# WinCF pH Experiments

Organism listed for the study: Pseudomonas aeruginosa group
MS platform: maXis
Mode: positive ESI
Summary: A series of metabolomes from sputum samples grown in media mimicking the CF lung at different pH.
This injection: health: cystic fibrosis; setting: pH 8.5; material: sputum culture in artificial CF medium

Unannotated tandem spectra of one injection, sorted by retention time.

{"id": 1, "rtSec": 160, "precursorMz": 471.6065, "masses": [136.0618, 149.1180, 152.0566, 161.0525, 170.1246, 189.0937, 209.1169, 330.0616, 347.9424, 462.1040], "heights": [65.9, 27.7, 100.0, 20.8, 24.6, 24.0, 19.1, 19.4, 27.5, 22.3]}

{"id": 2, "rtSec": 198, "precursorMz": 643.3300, "masses": [120.0774, 188.0864, 229.1544, 230.1601, 286.1389, 302.0979, 415.1804, 443.2734, 468.1329, 643.3311], "heights": [14.9, 17.3, 100.0, 22.1, 33.9, 15.1, 19.7, 18.4, 15.1, 16.8]}

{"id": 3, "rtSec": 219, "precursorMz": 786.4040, "masses": [229.1505, 238.2081, 268.1767, 277.1165, 300.1557, 301.1594, 373.1245, 374.1657, 510.2898, 600.9644], "heights": [26.2, 18.7, 21.9, 26.5, 100.0, 21.4, 19.5, 30.7, 25.1, 19.3]}

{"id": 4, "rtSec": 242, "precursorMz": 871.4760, "masses": [168.0827, 311.1714, 326.1743, 429.2287, 443.2478, 444.2509, 498.2978, 754.3971, 843.3727, 871.4781], "heights": [12.7, 11.5, 25.7, 14.0, 37.9, 20.5, 13.8, 24.4, 15.3, 100.0]}

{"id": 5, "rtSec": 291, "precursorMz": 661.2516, "masses": [80.0082, 300.1447, 359.9429, 377.9517, 387.9446, 414.9559, 437.1927, 438.1945, 444.1823, 505.1091], "heights": [10.1, 8.4, 9.5, 8.7, 8.9, 9.5, 100.0, 30.3, 11.5, 9.8]}

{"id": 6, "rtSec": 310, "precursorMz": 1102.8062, "masses": [349.9922, 437.1925, 540.9134, 540.9855, 542.9112, 560.9009, 562.8946, 563.8975, 564.8913, 565.8917], "heights": [18.2, 14.9, 31.1, 14.6, 44.3, 65.3, 100.0, 29.7, 52.6, 25.5]}

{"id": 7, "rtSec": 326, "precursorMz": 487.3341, "masses": [93.0594, 119.0873, 226.9623, 239.1666, 244.1685, 245.2765, 296.0880, 329.0623, 357.1688, 371.2153], "heights": [10.1, 8.1, 7.8, 7.9, 100.0, 9.7, 7.9, 10.1, 10.5, 8.6]}

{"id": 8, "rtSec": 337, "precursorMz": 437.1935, "masses": [135.0840, 209.1128, 226.0348, 231.1348, 239.0742, 241.0978, 303.1239, 343.3820, 346.8310, 437.1964], "heights": [27.1, 12.9, 15.8, 15.1, 17.9, 13.4, 30.8, 13.2, 14.6, 100.0]}

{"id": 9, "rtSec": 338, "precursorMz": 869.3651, "masses": [265.1614, 372.1003, 390.4070, 396.7759, 437.1945, 438.2030, 439.1648, 453.1658, 455.1744, 517.2566], "heights": [11.6, 14.5, 11.3, 11.6, 100.0, 12.9, 12.2, 36.7, 14.7, 12.0]}

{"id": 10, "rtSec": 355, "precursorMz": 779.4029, "masses": [164.9200, 264.2816, 281.1891, 303.2286, 304.2320, 390.7762, 423.1856, 437.1901, 438.1956, 656.3482], "heights": [12.3, 13.5, 11.9, 100.0, 23.3, 12.1, 19.6, 38.0, 16.4, 12.5]}

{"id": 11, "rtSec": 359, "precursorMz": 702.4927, "masses": [69.8914, 135.0792, 184.0694, 288.2889, 289.2902, 329.1738, 375.3859, 414.2712, 437.1927, 569.3427], "heights": [6.9, 7.2, 12.7, 100.0, 27.2, 7.3, 7.7, 6.4, 16.8, 7.2]}

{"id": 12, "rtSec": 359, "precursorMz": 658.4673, "masses": [131.0493, 138.0560, 193.0448, 196.9335, 244.2627, 282.2735, 288.2899, 371.0274, 437.1927, 641.2803], "heights": [11.7, 11.7, 12.3, 12.5, 100.0, 15.0, 12.3, 13.2, 31.8, 12.6]}

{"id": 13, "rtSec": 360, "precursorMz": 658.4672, "masses": [183.0635, 239.1696, 244.2637, 245.2728, 307.1806, 308.8752, 337.1670, 359.2153, 437.1890, 478.1033], "heights": [12.6, 13.0, 100.0, 18.4, 11.5, 11.5, 11.4, 12.2, 16.6, 11.2]}

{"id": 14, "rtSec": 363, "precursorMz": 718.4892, "masses": [142.9356, 304.2848, 305.2861, 333.2077, 383.0196, 418.2628, 437.1946, 438.1962, 548.2697, 575.4910], "heights": [10.1, 100.0, 37.5, 9.6, 10.1, 10.2, 41.3, 14.5, 10.5, 11.2]}

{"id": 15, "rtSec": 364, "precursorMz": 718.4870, "masses": [118.0883, 282.2825, 301.1268, 302.2667, 304.2820, 305.2872, 437.1943, 438.1922, 439.1932, 575.5063], "heights": [9.1, 10.9, 9.3, 21.4, 100.0, 28.4, 45.2, 23.5, 8.0, 8.2]}

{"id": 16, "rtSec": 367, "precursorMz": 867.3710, "masses": [119.0862, 365.2456, 407.9520, 437.1920, 453.1671, 454.1714, 455.1602, 455.2956, 537.3627, 605.5508], "heights": [5.7, 5.7, 6.2, 14.1, 100.0, 34.2, 14.1, 6.6, 5.7, 7.5]}

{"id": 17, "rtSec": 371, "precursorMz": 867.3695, "masses": [437.1939, 438.1917, 449.2529, 453.1663, 453.2392, 454.1670, 455.1666], "heights": [15.5, 7.1, 4.0, 100.0, 6.2, 30.8, 13.0]}

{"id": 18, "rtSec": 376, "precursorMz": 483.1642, "masses": [107.0467, 142.9498, 146.0561, 149.0259, 227.1150, 267.2729, 339.2837, 387.2871, 451.4256, 457.3195], "heights": [93.0, 88.7, 85.9, 88.7, 83.1, 83.1, 88.7, 84.5, 93.0, 100.0]}

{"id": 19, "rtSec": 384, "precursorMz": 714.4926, "masses": [199.1662, 281.1508, 282.2785, 283.2834, 300.2921, 301.1444, 301.2973, 437.1914, 438.1992, 439.1919], "heights": [8.4, 10.2, 100.0, 26.1, 18.7, 13.1, 9.6, 51.3, 10.3, 13.2]}

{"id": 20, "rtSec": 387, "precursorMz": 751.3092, "masses": [184.0737, 301.0439, 335.2155, 337.1041, 337.2370, 338.1068, 339.2468, 403.1602, 437.1952, 438.1974], "heights": [10.5, 6.7, 7.7, 81.9, 10.4, 22.4, 17.4, 6.8, 100.0, 17.5]}

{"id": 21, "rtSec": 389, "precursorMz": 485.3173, "masses": [104.1082, 111.0884, 123.1154, 162.0481, 184.0749, 232.1241, 276.1059, 301.1356, 483.2995, 485.3188], "heights": [12.6, 12.9, 10.0, 12.3, 16.8, 10.3, 10.0, 10.6, 60.9, 100.0]}

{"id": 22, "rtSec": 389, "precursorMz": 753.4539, "masses": [184.0741, 313.2675, 314.2767, 335.2187, 337.1041, 337.2275, 339.2514, 437.1920, 438.1954, 439.2069], "heights": [7.5, 9.2, 11.3, 9.1, 8.9, 7.6, 16.5, 100.0, 27.4, 9.3]}

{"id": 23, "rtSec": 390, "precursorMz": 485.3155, "masses": [146.0561, 213.1317, 217.1347, 242.1527, 245.1146, 257.1438, 312.2697, 329.1232, 483.2951, 485.3178], "heights": [13.6, 14.6, 13.6, 18.0, 12.8, 14.4, 13.6, 15.9, 27.4, 100.0]}

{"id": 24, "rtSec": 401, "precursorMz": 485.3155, "masses": [123.0427, 173.0743, 185.0875, 228.9821, 242.1526, 244.1718, 392.2696, 419.1683, 483.3010, 485.3155], "heights": [3.5, 3.9, 3.6, 3.5, 7.9, 7.2, 3.7, 4.5, 21.5, 100.0]}

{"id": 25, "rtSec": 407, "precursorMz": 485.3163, "masses": [104.1063, 184.0697, 210.1385, 244.1721, 248.0798, 259.1461, 301.0966, 359.2101, 386.1961, 485.3140], "heights": [5.2, 5.3, 5.3, 6.6, 5.0, 5.1, 7.2, 10.3, 8.7, 100.0]}

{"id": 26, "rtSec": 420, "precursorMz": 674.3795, "masses": [104.1097, 211.1316, 315.1075, 321.2503, 365.1293, 375.1820, 381.2614, 382.2662, 504.2545, 674.3801], "heights": [31.2, 32.6, 61.5, 38.0, 51.1, 38.5, 100.0, 32.1, 41.2, 79.6]}

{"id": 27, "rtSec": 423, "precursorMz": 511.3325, "masses": [104.1046, 184.0726, 306.1154, 316.1172, 326.7405, 339.2993, 508.3756, 508.5489, 509.3085, 511.3285], "heights": [24.4, 53.6, 15.6, 16.3, 15.4, 19.5, 19.0, 21.9, 23.1, 100.0]}

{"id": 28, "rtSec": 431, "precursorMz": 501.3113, "masses": [301.1016, 321.2396, 341.3038, 385.1894, 386.1932, 387.2191, 461.2642, 483.1588, 483.3039, 484.3025], "heights": [14.3, 9.5, 8.3, 27.1, 13.5, 9.4, 8.9, 8.2, 100.0, 38.9]}

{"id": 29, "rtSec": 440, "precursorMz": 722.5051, "masses": [133.0853, 177.1108, 184.0732, 247.2061, 291.2361, 342.3144, 578.5166, 579.5217, 720.5830, 722.5001], "heights": [36.5, 17.1, 100.0, 33.6, 26.5, 16.3, 15.4, 17.5, 19.0, 22.3]}

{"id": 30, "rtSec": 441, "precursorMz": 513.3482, "masses": [112.0479, 135.1126, 228.8646, 243.1793, 244.1701, 313.1111, 346.3164, 511.3336, 511.4312, 513.3468], "heights": [6.6, 7.4, 6.7, 6.3, 7.9, 7.1, 6.2, 68.3, 6.4, 100.0]}
